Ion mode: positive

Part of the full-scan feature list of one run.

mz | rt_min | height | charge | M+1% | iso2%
158.963 | 0.37 | 9.0e1 | - | - | -
524.904 | 0.70 | 8.0e1 | - | - | -
612.894 | 0.70 | 7.4e1 | - | - | -
100.025 | 0.70 | 6.2e1 | - | - | -
110.000 | 0.71 | 7.8e2 | - | - | -
223.989 | 0.71 | 5.2e2 | - | - | -
182.962 | 0.71 | 4.0e2 | - | - | -
640.884 | 0.71 | 3.4e2 | - | - | -
200.974 | 0.71 | 3.3e2 | - | - | -
111.010 | 0.71 | 3.2e2 | - | - | -
112.007 | 0.71 | 3.1e2 | - | - | -
638.881 | 0.71 | 2.7e2 | - | - | -
639.885 | 0.71 | 2.3e2 | - | - | -
213.917 | 0.71 | 2.2e2 | - | - | -
382.927 | 0.71 | 2.2e2 | - | - | -
254.943 | 0.71 | 2.1e2 | - | - | -
224.992 | 0.71 | 1.9e2 | - | - | -
671.836 | 0.71 | 1.8e2 | - | - | -
384.927 | 0.71 | 1.7e2 | - | - | -
114.989 | 0.71 | 1.7e2 | - | - | -
184.963 | 0.71 | 1.5e2 | 1 | 23 | -
183.966 | 0.71 | 1.4e2 | - | - | -
672.832 | 0.71 | 1.3e2 | 1 | 64 | 30
383.926 | 0.71 | 1.3e2 | - | - | -
201.976 | 0.71 | 1.3e2 | - | - | -
643.869 | 0.71 | 1.2e2 | - | - | -
151.037 | 0.71 | 1.2e2 | - | - | -
415.877 | 0.71 | 1.1e2 | - | - | -
414.883 | 0.71 | 1.1e2 | - | - | -
231.927 | 0.71 | 1.1e2 | - | - | -
410.922 | 0.71 | 1.0e2 | - | - | -
526.902 | 0.71 | 9.3e1 | - | - | -
444.833 | 0.71 | 8.8e1 | - | - | -
112.970 | 0.71 | 8.0e1 | - | - | -
527.882 | 0.71 | 7.5e1 | - | - | -
525.903 | 0.71 | 7.1e1 | - | - | -
498.905 | 0.71 | 6.0e1 | - | - | -
555.856 | 0.71 | 5.5e1 | - | - | -
528.887 | 0.71 | 5.4e1 | - | - | -
413.881 | 0.72 | 2.0e2 | - | - | -
225.990 | 0.72 | 1.7e2 | 1 | 25 | -
268.949 | 0.72 | 1.6e2 | - | - | -
128.021 | 0.72 | 1.4e2 | - | - | -
255.941 | 0.72 | 9.1e1 | - | - | -
299.902 | 0.72 | 9.1e1 | - | - | -
214.918 | 0.72 | 8.9e1 | - | - | -
296.947 | 0.72 | 5.6e1 | - | - | -
452.907 | 0.72 | 5.4e1 | - | - | -
140.963 | 0.73 | 2.1e2 | - | - | -
129.037 | 0.73 | 7.3e1 | - | - | -
320.868 | 0.76 | 4.8e2 | - | - | -
494.809 | 0.77 | 2.7e2 | - | - | -
662.733 | 0.77 | 1.9e2 | - | - | -
746.693 | 0.77 | 1.6e2 | - | - | -
762.670 | 0.77 | 1.6e2 | - | - | -
830.657 | 0.77 | 1.5e2 | - | - | -
410.849 | 0.77 | 1.2e2 | - | - | -
646.760 | 0.77 | 1.2e2 | - | - | -
664.732 | 0.77 | 6.9e1 | - | - | -
274.873 | 0.78 | 1.0e3 | - | - | -
510.783 | 0.78 | 4.3e2 | - | - | -
190.913 | 0.78 | 3.9e2 | - | - | -
426.821 | 0.78 | 3.1e2 | - | - | -
358.836 | 0.78 | 2.3e2 | - | - | -
594.745 | 0.78 | 1.8e2 | - | - | -
678.708 | 0.78 | 1.7e2 | - | - | -
680.708 | 0.78 | 1.1e2 | - | - | -
930.588 | 0.78 | 9.5e1 | - | - | -
596.744 | 0.78 | 9.4e1 | - | - | -
342.862 | 0.78 | 8.0e1 | - | - | -
764.669 | 0.78 | 7.2e1 | - | - | -
192.913 | 0.78 | 6.9e1 | - | - | -
122.923 | 0.79 | 1.2e3 | - | - | -
526.757 | 0.79 | 5.2e2 | - | - | -
276.875 | 0.79 | 2.7e2 | - | - | -
544.728 | 0.79 | 2.0e2 | - | - | -
444.795 | 0.79 | 1.9e2 | - | - | -
258.902 | 0.79 | 1.5e2 | - | - | -
448.755 | 0.79 | 1.3e2 | - | - | -
914.605 | 0.79 | 1.1e2 | - | - | -
846.631 | 0.79 | 1.0e2 | - | - | -
1020.519 | 0.79 | 1.0e2 | - | - | -
938.556 | 0.79 | 8.7e1 | - | - | -
1074.512 | 0.79 | 8.0e1 | - | - | -
942.538 | 0.79 | 7.5e1 | - | - | -
1226.454 | 0.79 | 6.0e1 | - | - | -
290.846 | 0.79 | 2.7e3 | - | - | -
206.883 | 0.79 | 1.6e3 | - | - | -
292.848 | 0.79 | 9.2e2 | - | - | -
208.886 | 0.79 | 5.4e2 | - | - | -
458.771 | 0.79 | 4.0e2 | - | - | -
542.732 | 0.79 | 3.7e2 | - | - | -
528.755 | 0.79 | 2.6e2 | - | - | -
124.924 | 0.79 | 2.4e2 | - | - | -
512.784 | 0.79 | 1.7e2 | - | - | -
380.766 | 0.79 | 1.4e2 | - | - | -
294.847 | 0.79 | 1.3e2 | - | - | -
752.663 | 0.79 | 1.2e2 | - | - | -
214.845 | 0.79 | 9.4e1 | - | - | -
612.718 | 0.79 | 8.8e1 | - | - | -
696.682 | 0.79 | 7.5e1 | - | - | -
208.974 | 0.81 | 1.1e3 | - | - | -
212.850 | 0.81 | 3.0e2 | - | - | -
185.034 | 0.82 | 6.9e2 | - | - | -
171.018 | 0.82 | 4.3e2 | - | - | -
175.120 | 0.82 | 2.3e2 | - | - | -
174.892 | 0.83 | 1.6e2 | - | - | -
104.105 | 0.84 | 4.8e2 | - | - | -
147.077 | 0.84 | 3.6e2 | - | - | -
184.074 | 0.84 | 1.7e2 | - | - | -
305.136 | 0.84 | 1.1e2 | - | - | -
310.822 | 0.84 | 1.0e2 | - | - | -
130.048 | 0.85 | 4.4e2 | 1 | 11 | -
258.111 | 0.85 | 1.7e2 | - | - | -
148.059 | 0.85 | 5.6e2 | - | - | -
104.071 | 0.85 | 1.2e2 | - | - | -
102.056 | 0.85 | 1.0e2 | - | - | -
177.065 | 0.86 | 6.3e1 | - | - | -
203.055 | 0.87 | 1.4e2 | - | - | -
215.020 | 0.87 | 1.4e2 | - | - | -
219.029 | 0.88 | 1.2e2 | - | - | -
197.008 | 0.89 | 1.0e2 | - | - | -
455.116 | 0.90 | 3.9e2 | - | - | -
138.054 | 0.90 | 3.9e2 | - | - | -
263.017 | 0.92 | 4.2e2 | - | - | -
116.069 | 0.92 | 3.6e2 | - | - | -
247.044 | 0.92 | 2.5e2 | - | - | -
307.043 | 0.92 | 1.6e2 | - | - | -
381.068 | 0.94 | 2.9e3 | - | - | -
382.079 | 0.94 | 7.9e2 | - | - | -
723.196 | 0.94 | 2.9e2 | - | - | -
366.109 | 0.94 | 2.4e2 | - | - | -
490.180 | 0.94 | 1.9e2 | - | - | -
1065.314 | 0.94 | 1.5e2 | - | - | -
476.163 | 0.94 | 1.0e2 | - | - | -
1407.428 | 0.94 | 9.5e1 | 1 | 68 | -
696.217 | 0.94 | 6.7e1 | 1 | 55 | -
883.756 | 0.94 | 6.1e1 | - | - | -
900.205 | 0.94 | 5.5e1 | - | - | -
365.101 | 0.95 | 1.2e3 | - | - | -
543.134 | 0.95 | 6.8e2 | 1 | 22 | 11
335.064 | 0.95 | 3.7e2 | - | - | -
343.124 | 0.95 | 2.5e2 | - | - | -
127.039 | 0.95 | 2.1e2 | - | - | -
145.051 | 0.95 | 1.6e2 | - | - | -
361.139 | 0.95 | 1.1e2 | - | - | -
163.062 | 0.95 | 9.3e1 | - | - | -
384.083 | 0.95 | 8.6e1 | - | - | -
261.038 | 0.95 | 7.7e1 | - | - | -
279.051 | 0.95 | 7.4e1 | - | - | -
677.182 | 0.95 | 6.7e1 | - | - | -
1080.288 | 0.95 | 5.7e1 | - | - | -
713.198 | 0.95 | 5.7e1 | - | - | -
161.095 | 0.95 | 5.6e1 | - | - | -
348.069 | 0.96 | 7.6e2 | 1 | 15 | -
276.120 | 0.96 | 3.7e2 | - | - | -
707.219 | 0.96 | 2.7e2 | 1 | 30 | 12
484.116 | 0.96 | 2.0e2 | - | - | -
739.157 | 0.96 | 1.3e2 | 1 | 28 | -
514.131 | 0.96 | 1.3e2 | - | - | -
325.043 | 0.96 | 1.2e2 | - | - | -
576.096 | 0.96 | 1.1e2 | - | - | -
396.039 | 0.96 | 1.0e2 | 1 | 37 | -
489.194 | 0.96 | 1.0e2 | - | - | -
837.140 | 0.96 | 6.7e1 | 1 | 30 | -
706.185 | 0.96 | 6.2e1 | - | - | -
725.199 | 0.96 | 6.1e1 | - | - | -
475.179 | 0.96 | 5.3e1 | - | - | -
275.992 | 0.96 | 6.6e1 | - | - | -
517.001 | 0.99 | 6.0e1 | - | - | -
396.032 | 1.01 | 5.4e1 | - | - | -
118.087 | 1.02 | 8.0e1 | - | - | -
277.967 | 1.04 | 5.5e1 | - | - | -
277.974 | 1.12 | 7.5e1 | - | - | -
247.043 | 1.18 | 5.6e1 | - | - | -
118.087 | 1.29 | 1.2e2 | - | - | -
348.068 | 1.31 | 8.0e2 | 1 | 15 | -
484.118 | 1.31 | 1.3e2 | - | - | -
277.035 | 1.31 | 8.0e1 | - | - | -
261.059 | 1.31 | 6.9e1 | - | - | -
136.063 | 1.31 | 5.6e1 | - | - | -
308.092 | 1.31 | 5.4e1 | - | - | -
150.060 | 1.44 | 9.7e1 | - | - | -
133.033 | 1.45 | 5.6e1 | - | - | -
169.013 | 1.49 | 2.6e2 | 1 | 11 | -
462.982 | 1.49 | 1.6e2 | - | - | -
242.990 | 1.49 | 1.4e2 | - | - | -
113.024 | 1.49 | 8.4e1 | 1 | 6 | -
143.035 | 1.49 | 7.5e1 | - | - | -
125.022 | 1.49 | 7.3e1 | - | - | -
141.019 | 1.49 | 6.6e1 | - | - | -
227.018 | 1.50 | 2.3e2 | - | - | -
449.980 | 1.50 | 9.9e1 | - | - | -
405.983 | 1.50 | 9.0e1 | - | - | -
125.026 | 1.50 | 6.6e1 | - | - | -
222.062 | 1.50 | 5.8e1 | 1 | 16 | -
337.088 | 1.51 | 1.7e2 | 2 | 37 | -
449.975 | 1.51 | 9.3e1 | - | - | -
393.984 | 1.51 | 2.7e2 | 1 | 22 | -
437.973 | 1.51 | 2.1e2 | - | - | -
438.983 | 1.51 | 1.7e2 | - | - | -
322.085 | 1.51 | 7.4e1 | 2 | 34 | -
440.987 | 1.51 | 7.2e1 | - | - | -
111.010 | 1.51 | 6.0e1 | - | - | -
139.003 | 1.52 | 1.7e2 | - | - | -
129.020 | 1.52 | 1.7e2 | - | - | -
322.088 | 1.52 | 7.0e1 | 2 | 36 | -
157.015 | 1.52 | 6.0e1 | - | - | -
215.019 | 1.53 | 1.5e2 | - | - | -
229.158 | 1.54 | 5.3e1 | 1 | 23 | -
141.962 | 1.67 | 6.2e1 | - | - | -
123.044 | 1.76 | 2.3e2 | 1 | 11 | -
141.960 | 1.76 | 6.8e1 | 1 | 12 | -
165.056 | 1.77 | 2.1e2 | - | - | -
514.133 | 1.83 | 6.4e1 | - | - | -
643.172 | 1.83 | 1.4e2 | - | - | -
514.126 | 1.83 | 8.4e1 | - | - | -
322.086 | 1.84 | 2.3e2 | 2 | 35 | -
330.061 | 1.84 | 7.7e1 | - | - | -
332.134 | 1.85 | 2.5e2 | - | - | -
158.964 | 1.85 | 8.0e1 | - | - | -
113.034 | 1.86 | 7.9e1 | - | - | -
182.080 | 1.90 | 4.8e2 | - | - | -
307.079 | 1.90 | 3.8e2 | 2 | 29 | -
165.054 | 1.90 | 3.5e2 | - | - | -
613.159 | 1.90 | 3.0e2 | 1 | 29 | 14
136.076 | 1.90 | 1.8e2 | - | - | -
484.119 | 1.90 | 1.2e2 | - | - | -
307.581 | 1.90 | 1.1e2 | - | - | -
308.085 | 1.90 | 1.1e2 | - | - | -
183.088 | 1.90 | 8.2e1 | - | - | -
355.076 | 1.90 | 7.1e1 | - | - | -
130.051 | 1.90 | 5.8e1 | - | - | -
101.024 | 1.91 | 9.5e1 | - | - | -
289.971 | 1.91 | 7.3e1 | - | - | -
346.057 | 1.92 | 9.8e1 | - | - | -
132.101 | 1.98 | 3.4e2 | - | - | -
269.109 | 2.00 | 2.8e2 | - | - | -
136.062 | 2.00 | 2.5e2 | - | - | -
133.108 | 2.06 | 6.6e1 | - | - | -
152.059 | 2.07 | 8.5e1 | - | - | -
229.160 | 2.17 | 5.8e1 | - | - | -
141.961 | 2.22 | 5.7e1 | - | - | -
130.969 | 2.23 | 6.4e1 | - | - | -
305.123 | 2.44 | 7.0e1 | - | - | -
120.078 | 2.57 | 5.9e2 | - | - | -
167.092 | 2.57 | 1.3e2 | - | - | -
121.085 | 2.57 | 9.4e1 | - | - | -
281.152 | 2.70 | 7.3e1 | - | - | -
113.965 | 2.71 | 6.5e1 | - | - | -
259.045 | 2.87 | 9.6e1 | - | - | -
219.053 | 2.87 | 8.0e1 | - | - | -
130.969 | 2.91 | 7.0e1 | - | - | -
474.175 | 2.94 | 3.1e2 | 1 | 27 | -
319.139 | 2.94 | 1.0e2 | - | - | -
501.126 | 3.07 | 8.4e1 | - | - | -
128.951 | 3.08 | 5.5e1 | - | - | -
130.969 | 3.09 | 7.2e1 | - | - | -
235.146 | 3.12 | 5.4e1 | - | - | -
448.196 | 3.16 | 3.1e2 | - | - | -
188.069 | 3.22 | 5.4e2 | 1 | 18 | -
205.098 | 3.22 | 2.3e2 | 1 | 12 | -
307.175 | 3.24 | 5.4e1 | - | - | -
561.245 | 3.28 | 5.6e1 | 1 | 51 | -
128.953 | 3.32 | 6.4e1 | - | - | -
231.171 | 3.37 | 9.4e1 | - | - | -
113.966 | 3.53 | 5.7e1 | - | - | -
347.136 | 3.57 | 6.1e1 | - | - | -
603.134 | 3.62 | 1.1e2 | - | - | -
693.084 | 3.62 | 8.8e1 | - | - | -
1162.307 | 3.62 | 6.2e1 | - | - | -
634.064 | 3.62 | 6.0e1 | - | - | -
581.147 | 3.63 | 3.9e3 | 1 | 34 | 10
563.140 | 3.63 | 1.1e2 | - | - | -
613.142 | 3.64 | 7.8e1 | 1 | 43 | -
436.179 | 3.64 | 6.1e1 | - | - | -
579.131 | 3.64 | 5.6e1 | - | - | -
177.058 | 3.67 | 7.8e1 | - | - | -
449.106 | 3.69 | 6.6e1 | - | - | -
467.120 | 3.69 | 5.7e1 | 1 | 36 | -
158.963 | 3.76 | 1.1e2 | - | - | -
595.163 | 3.81 | 1.1e2 | - | - | -
582.155 | 3.81 | 4.0e3 | 1 | 35 | 8
1161.300 | 3.81 | 3.0e2 | 1 | 55 | 22
1741.447 | 3.81 | 2.5e2 | 1 | 79 | 45
563.140 | 3.81 | 2.3e2 | 1 | 30 | -
603.132 | 3.81 | 2.0e2 | 1 | 33 | 13
1214.210 | 3.81 | 1.9e2 | 1 | 101 | 51
608.107 | 3.81 | 1.2e2 | 2 | 60 | -
582.685 | 3.81 | 1.2e2 | - | - | -
634.061 | 3.81 | 9.2e1 | - | - | -
680.074 | 3.81 | 8.6e1 | - | - | -
607.604 | 3.81 | 8.4e1 | - | - | -
1184.283 | 3.81 | 6.5e1 | 1 | 56 | -
1794.355 | 3.81 | 5.6e1 | 1 | 127 | -
580.142 | 3.82 | 2.8e2 | - | - | -
613.143 | 3.82 | 1.8e2 | 1 | 36 | -
681.077 | 3.82 | 8.5e1 | - | - | -
635.079 | 3.82 | 7.6e1 | - | - | -
597.146 | 3.82 | 7.3e1 | 1 | 39 | -
579.139 | 3.83 | 1.6e2 | - | - | -
406.167 | 3.84 | 6.7e1 | - | - | -
581.146 | 3.88 | 4.2e3 | - | - | -
245.191 | 3.88 | 7.4e1 | - | - | -
565.151 | 3.91 | 3.9e3 | 1 | 35 | 9
547.144 | 3.91 | 1.4e2 | - | - | -
587.143 | 3.91 | 1.2e2 | 1 | 36 | -
568.172 | 3.91 | 7.8e1 | - | - | -
723.098 | 3.92 | 5.3e1 | 1 | 27 | -
612.167 | 3.94 | 2.5e3 | 1 | 32 | 7
643.151 | 3.94 | 1.3e2 | - | - | -
449.109 | 3.95 | 2.2e2 | - | - | -
664.074 | 3.95 | 2.2e2 | - | - | -
665.083 | 3.95 | 1.9e2 | 1 | 27 | -
610.153 | 3.95 | 1.8e2 | - | - | -
633.144 | 3.95 | 1.7e2 | 1 | 39 | -
1275.239 | 3.95 | 8.6e1 | - | - | -
609.147 | 3.95 | 6.5e1 | - | - | -
515.141 | 3.96 | 5.8e1 | - | - | -
727.208 | 3.99 | 1.4e2 | - | - | -
595.162 | 4.03 | 1.3e2 | - | - | -
337.057 | 4.03 | 7.7e1 | - | - | -
652.809 | 4.05 | 7.1e1 | 2 | 63 | -
566.157 | 4.08 | 4.4e3 | 1 | 34 | 7
547.144 | 4.08 | 4.5e2 | 1 | 28 | 6
587.138 | 4.08 | 2.5e2 | 1 | 32 | -
1129.311 | 4.08 | 2.5e2 | - | - | -
1693.468 | 4.08 | 2.5e2 | 1 | 86 | 47
1182.223 | 4.08 | 1.8e2 | 1 | 109 | 44
592.110 | 4.08 | 9.3e1 | 2 | 43 | -
664.076 | 4.08 | 8.7e1 | - | - | -
665.083 | 4.08 | 8.2e1 | - | - | -
619.073 | 4.08 | 7.8e1 | 1 | 39 | -
245.188 | 4.08 | 6.9e1 | - | - | -
569.173 | 4.08 | 6.8e1 | - | - | -
591.606 | 4.08 | 6.6e1 | 1 | 62 | -
1151.288 | 4.08 | 1.6e2 | - | - | -
567.343 | 4.08 | 1.4e2 | - | - | -
956.132 | 4.10 | 1.1e2 | - | - | -
957.140 | 4.10 | 1.1e2 | 1 | 41 | -
727.218 | 4.10 | 5.8e1 | - | - | -
340.073 | 4.12 | 5.4e2 | - | - | -
611.165 | 4.12 | 1.6e2 | 1 | 21 | -
341.082 | 4.12 | 1.2e2 | - | - | -
437.992 | 4.12 | 1.1e2 | - | - | -
434.015 | 4.12 | 8.1e1 | - | - | -
731.056 | 4.12 | 7.8e1 | 1 | 35 | -
449.103 | 4.14 | 1.9e3 | 1 | 24 | -
431.097 | 4.14 | 5.2e1 | - | - | -
448.097 | 4.14 | 9.5e1 | - | - | -
618.076 | 4.17 | 7.2e1 | - | - | -
565.150 | 4.18 | 4.4e3 | 1 | 37 | 12
547.146 | 4.18 | 1.9e2 | 1 | 28 | -
619.076 | 4.18 | 5.9e1 | - | - | -
592.109 | 4.18 | 5.2e1 | 2 | 47 | -
588.143 | 4.19 | 7.3e1 | 1 | 23 | -
1182.224 | 4.19 | 5.3e1 | - | - | -
595.166 | 4.23 | 1.5e3 | 1 | 31 | -
236.184 | 4.26 | 2.7e2 | - | - | -
596.171 | 4.30 | 2.5e3 | 1 | 29 | -
648.081 | 4.30 | 2.3e2 | - | - | -
649.085 | 4.30 | 1.6e2 | - | - | -
1242.249 | 4.30 | 1.4e2 | 1 | 85 | -
433.115 | 4.31 | 2.4e2 | - | - | -
617.148 | 4.31 | 2.1e2 | 1 | 31 | -
598.190 | 4.32 | 1.4e2 | - | - | -
480.222 | 4.36 | 4.1e2 | 1 | 33 | -
757.201 | 4.41 | 3.8e3 | 1 | 38 | 13
179.071 | 4.41 | 5.8e1 | - | - | -
779.186 | 4.41 | 7.7e1 | 1 | 38 | -
787.211 | 4.43 | 4.4e3 | 1 | 38 | 13
482.240 | 4.43 | 3.0e2 | 1 | 20 | -
626.182 | 4.44 | 2.6e3 | 1 | 32 | 9
647.161 | 4.44 | 1.9e2 | - | - | -
678.088 | 4.44 | 1.6e2 | - | - | -
463.123 | 4.44 | 1.5e2 | 1 | 23 | -
679.093 | 4.44 | 1.5e2 | 1 | 27 | -
1302.262 | 4.44 | 9.2e1 | - | - | -
819.198 | 4.44 | 6.6e1 | - | - | -
841.127 | 4.44 | 6.0e1 | 1 | 48 | -
535.145 | 4.46 | 4.4e2 | 1 | 29 | -
480.221 | 4.47 | 3.8e2 | 1 | 32 | -
482.239 | 4.52 | 1.8e2 | - | - | -
683.148 | 4.54 | 5.5e2 | 1 | 34 | 9
653.136 | 4.54 | 8.1e1 | 1 | 35 | -
433.113 | 4.57 | 3.5e2 | - | - | -
787.194 | 4.61 | 5.9e1 | - | - | -
347.165 | 4.63 | 7.1e1 | - | - | -
503.191 | 4.67 | 4.8e2 | 1 | 27 | -
339.071 | 4.67 | 2.0e2 | - | - | -
311.130 | 4.67 | 1.6e2 | 1 | 24 | -
341.140 | 4.67 | 1.5e2 | 1 | 23 | -
323.131 | 4.67 | 9.7e1 | - | - | -
358.144 | 4.67 | 8.0e1 | - | - | -
538.227 | 4.67 | 7.5e1 | - | - | -
593.152 | 4.68 | 1.2e2 | 1 | 38 | -
543.182 | 4.68 | 1.0e2 | 1 | 36 | -
757.200 | 4.68 | 2.3e2 | 1 | 42 | 12
787.213 | 4.69 | 9.9e1 | - | - | -
147.045 | 4.71 | 1.9e2 | - | - | -
